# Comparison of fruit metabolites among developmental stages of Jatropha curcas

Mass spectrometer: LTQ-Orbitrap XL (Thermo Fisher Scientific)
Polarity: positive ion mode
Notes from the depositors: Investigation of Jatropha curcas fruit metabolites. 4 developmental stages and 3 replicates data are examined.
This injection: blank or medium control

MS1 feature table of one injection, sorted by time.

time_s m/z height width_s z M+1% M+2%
1601 207.159 2.5e6 13 1 10 1
1601 252.217 2.5e6 13 1 13 1
1601 224.186 1.2e6 13 1 10 -
1601 229.141 3.9e5 13 1 10 -
1601 245.115 1.5e5 13 - - -
1601 151.097 1.1e5 13 - - -
1603 238.201 2.8e5 13 1 9 -
1603 130.008 1.9e5 43 - - -
1605 102.091 2.4e6 32 - - -
1627 102.091 2.4e6 22 - - -
1631 158.003 1.6e6 9 - - -
1639 173.030 1.3e5 515 - - -
1644 158.003 1.6e6 24 - - -
1654 102.091 2.5e6 17 - - -
1659 102.091 2.4e6 8 - - -
1663 158.003 1.6e6 32 - - -
1667 102.091 2.7e6 23 - - -
1667 235.186 9.9e4 13 1 13 -
1667 235.176 9.2e4 15 - - -
1669 171.149 3.4e5 34 - - -
1669 177.034 2.8e5 26 - - -
1670 102.091 2.6e6 9 - - -
1670 158.003 1.4e6 9 - - -
1682 102.091 2.4e6 9 - - -
1687 102.091 2.6e6 8 - - -
1689 158.003 1.3e6 6 - - -
1695 158.003 1.5e6 17 - - -
1695 177.034 2.5e5 109 - - -
1695 130.008 1.7e5 73 - - -
1697 102.091 2.5e6 11 - - -
1697 171.149 3.3e5 67 - - -
1701 102.091 2.2e6 8 - - -
1704 102.091 2.5e6 11 - - -
1708 235.186 9.5e4 24 - - -
1708 235.175 9.1e4 56 - - -
1710 158.003 1.4e6 32 - - -
1712 102.091 2.5e6 19 - - -
1725 132.004 1.9e5 32 - - -
1725 102.034 1.1e5 330 - - -
1729 102.091 2.4e6 9 - - -
1734 102.091 2.5e6 9 - - -
1738 102.091 2.7e6 17 - - -
1744 158.003 1.2e6 28 - - -
1749 130.008 1.5e5 86 - - -
1753 102.128 1.9e5 52 - - -
1755 102.091 2.5e6 28 - - -
1755 110.020 8.5e4 150 - - -
1764 171.149 3.1e5 13 - - -
1768 235.175 8.3e4 79 - - -
1785 158.003 1.0e6 45 - - -
1789 102.091 2.6e6 7 - - -
1792 102.091 2.5e6 13 - - -
1792 171.149 3.2e5 30 - - -
1792 132.004 1.7e5 64 - - -
1792 207.159 9.0e4 373 - - -
1798 235.174 8.5e4 17 - - -
1802 102.091 2.4e6 8 - - -
1802 158.003 9.1e5 11 - - -
1807 102.091 2.2e6 9 - - -
1819 235.185 8.2e4 101 1 17 -
1820 158.003 7.6e5 13 - - -
1820 235.186 9.6e4 26 1 15 -
1832 171.149 2.8e5 11 - - -
1834 102.091 2.5e6 8 - - -
1837 158.003 7.6e5 11 - - -
1837 235.175 9.7e4 64 - - -
1839 177.034 1.6e5 90 - - -
1841 102.091 2.5e6 15 - - -
1841 171.149 3.0e5 22 - - -
1845 158.003 8.0e5 36 - - -
1856 102.091 2.5e6 11 - - -
1860 171.149 2.8e5 8 - - -
1862 102.091 2.4e6 6 - - -
1867 102.091 2.6e6 9 - - -
1867 171.149 2.8e5 11 - - -
1871 102.091 2.2e6 8 - - -
1873 158.003 6.8e5 11 - - -
1875 102.091 2.3e6 9 - - -
1877 235.175 8.8e4 55 - - -
1882 102.128 2.2e5 202 - - -
1882 132.004 1.4e5 45 - - -
1894 158.003 7.0e5 21 - - -
1896 102.091 2.5e6 11 - - -
1899 177.034 1.3e5 97 - - -
1903 102.091 2.4e6 23 - - -
1905 244.191 4.3e5 13 1 15 -
1911 158.003 6.0e5 37 - - -
1912 102.091 2.5e6 7 - - -
1914 235.174 8.5e4 21 - - -
1918 102.091 2.4e6 9 - - -
1920 132.004 1.2e5 30 - - -
1926 171.149 2.9e5 79 - - -
1933 102.091 2.6e6 21 - - -
1935 235.175 8.5e4 26 - - -
1942 102.091 2.2e6 7 - - -
1944 102.091 2.2e6 7 - - -
1948 102.091 2.3e6 9 - - -
1948 235.186 9.5e4 48 - - -
1948 235.175 8.3e4 30 - - -
1956 415.198 8.9e4 118 - - -
